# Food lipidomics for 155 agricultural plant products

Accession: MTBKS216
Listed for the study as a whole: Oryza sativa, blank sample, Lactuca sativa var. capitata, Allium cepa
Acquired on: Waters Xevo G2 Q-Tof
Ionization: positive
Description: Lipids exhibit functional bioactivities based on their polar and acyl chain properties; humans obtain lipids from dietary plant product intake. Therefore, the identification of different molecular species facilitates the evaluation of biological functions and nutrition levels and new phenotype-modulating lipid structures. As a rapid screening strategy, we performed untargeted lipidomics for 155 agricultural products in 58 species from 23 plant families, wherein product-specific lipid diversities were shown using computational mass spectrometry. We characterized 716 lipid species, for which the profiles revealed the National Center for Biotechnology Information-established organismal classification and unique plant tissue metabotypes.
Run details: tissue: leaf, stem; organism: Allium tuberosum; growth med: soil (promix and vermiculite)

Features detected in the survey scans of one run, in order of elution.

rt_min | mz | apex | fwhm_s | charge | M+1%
12.93 | 190.958 | 7.7e2 | 2 | - | -
12.93 | 792.573 | 2.9e2 | 1 | - | -
12.93 | 715.529 | 2.6e2 | 2 | - | -
12.94 | 188.958 | 1.2e3 | 2 | - | -
12.94 | 140.003 | 3.3e2 | 2 | - | -
12.95 | 714.503 | 6.5e2 | 3 | - | -
12.95 | 689.490 | 2.6e2 | 1 | - | -
12.95 | 149.923 | 5.1e2 | 2 | - | -
12.95 | 167.013 | 2.7e2 | 2 | - | -
12.96 | 186.043 | 8.0e2 | 4 | - | -
12.96 | 241.202 | 4.3e2 | 3 | - | -
12.96 | 792.562 | 3.0e2 | 3 | - | -
12.96 | 690.519 | 2.9e2 | 3 | - | -
12.96 | 188.956 | 1.1e3 | 2 | - | -
12.96 | 149.029 | 2.8e2 | 1 | - | -
12.97 | 688.475 | 3.6e2 | 2 | - | -
12.98 | 688.492 | 3.8e2 | 3 | - | -
12.98 | 715.507 | 3.1e2 | 3 | - | -
12.98 | 147.930 | 9.7e2 | 3 | - | -
12.98 | 714.510 | 3.8e2 | 2 | - | -
12.99 | 147.934 | 8.2e2 | 7 | - | -
12.99 | 171.143 | 3.4e2 | 3 | - | -
12.99 | 391.275 | 2.5e2 | 2 | - | -
13.00 | 200.063 | 5.2e2 | 2 | - | -
13.02 | 186.035 | 6.1e2 | 2 | - | -
13.02 | 153.130 | 2.5e2 | 2 | - | -
13.02 | 186.046 | 8.8e2 | 3 | - | -
13.02 | 200.058 | 4.7e2 | 2 | - | -
13.03 | 118.087 | 8.0e2 | 1 | - | -
13.03 | 170.130 | 6.6e2 | 8 | - | -
13.03 | 146.981 | 4.2e2 | 3 | - | -
13.04 | 714.513 | 3.3e2 | 2 | - | -
13.05 | 207.158 | 2.5e2 | 3 | - | -
13.06 | 792.556 | 3.7e2 | 2 | 1 | 61
13.06 | 219.091 | 2.5e2 | 2 | - | -
13.06 | 129.103 | 2.5e2 | 1 | - | -
13.07 | 171.152 | 3.0e2 | 2 | - | -
13.08 | 170.123 | 6.3e2 | 2 | - | -
13.08 | 167.010 | 2.5e2 | 2 | - | -
13.09 | 688.489 | 2.8e2 | 2 | - | -
13.10 | 147.932 | 9.6e2 | 6 | - | -
13.11 | 149.024 | 3.3e2 | 2 | - | -
13.12 | 391.288 | 2.8e2 | 2 | - | -
13.12 | 186.048 | 3.8e2 | 3 | - | -
13.13 | 690.510 | 2.8e2 | 2 | - | -
13.13 | 715.508 | 2.5e2 | 3 | - | -
13.13 | 167.015 | 2.8e2 | 2 | - | -
13.14 | 170.128 | 5.9e2 | 3 | - | -
13.14 | 782.568 | 2.9e2 | 1 | - | -
13.14 | 188.955 | 6.8e2 | 3 | - | -
13.15 | 171.150 | 2.8e2 | 2 | - | -
13.15 | 139.051 | 2.8e2 | 2 | - | -
13.16 | 200.054 | 4.8e2 | 2 | - | -
13.16 | 714.512 | 3.2e2 | 2 | - | -
13.17 | 188.961 | 4.9e2 | 1 | - | -
13.17 | 241.205 | 4.5e2 | 1 | - | -
13.19 | 190.952 | 4.6e2 | 3 | - | -
13.21 | 171.151 | 3.0e2 | 2 | - | -
13.21 | 188.958 | 5.7e2 | 3 | - | -
13.22 | 190.961 | 5.2e2 | 3 | - | -
13.22 | 145.986 | 5.1e2 | 1 | - | -
13.22 | 144.964 | 3.9e2 | 2 | - | -
13.22 | 159.030 | 2.8e2 | 3 | - | -
13.24 | 190.952 | 5.7e2 | 2 | - | -
13.24 | 196.998 | 2.7e2 | 2 | - | -
13.24 | 170.131 | 3.5e2 | 3 | - | -
13.26 | 118.090 | 3.6e2 | 6 | - | -
13.27 | 197.003 | 3.1e2 | 4 | - | -
13.28 | 141.956 | 3.8e2 | 2 | - | -
13.28 | 155.976 | 2.5e2 | 4 | - | -
13.30 | 170.128 | 7.6e2 | 6 | - | -
13.31 | 188.963 | 7.6e2 | 2 | - | -
13.31 | 190.957 | 8.0e2 | 5 | - | -
13.31 | 149.932 | 9.2e2 | 4 | - | -
13.32 | 155.973 | 4.4e2 | 1 | - | -
13.32 | 147.932 | 1.1e3 | 3 | - | -
13.33 | 105.954 | 4.5e2 | 2 | - | -
13.33 | 171.147 | 4.5e2 | 3 | - | -
13.34 | 129.107 | 3.4e2 | 1 | - | -
13.36 | 188.960 | 4.5e2 | 3 | - | -
13.36 | 188.957 | 9.0e2 | 3 | - | -
13.36 | 182.991 | 3.4e2 | 1 | - | -
13.36 | 200.064 | 2.8e2 | 2 | - | -
13.39 | 149.931 | 8.6e2 | 7 | - | -
13.39 | 170.131 | 6.8e2 | 4 | - | -
13.41 | 171.153 | 2.8e2 | 2 | - | -
13.42 | 103.955 | 7.3e2 | 11 | - | -
13.43 | 171.149 | 3.7e2 | 2 | - | -
13.43 | 182.987 | 2.7e2 | 2 | - | -
13.44 | 190.961 | 6.5e2 | 8 | - | -
13.44 | 105.955 | 3.0e2 | 3 | - | -
13.45 | 188.956 | 5.8e2 | 7 | - | -
13.45 | 197.001 | 4.7e2 | 5 | - | -
13.45 | 207.160 | 3.6e2 | 2 | - | -
13.48 | 171.149 | 3.9e2 | 2 | - | -
13.49 | 169.089 | 2.9e2 | 2 | - | -
13.50 | 190.957 | 8.3e2 | 9 | - | -
13.50 | 170.119 | 3.2e2 | 3 | - | -
13.50 | 155.974 | 3.1e2 | 3 | - | -
13.51 | 105.955 | 4.5e2 | 2 | - | -
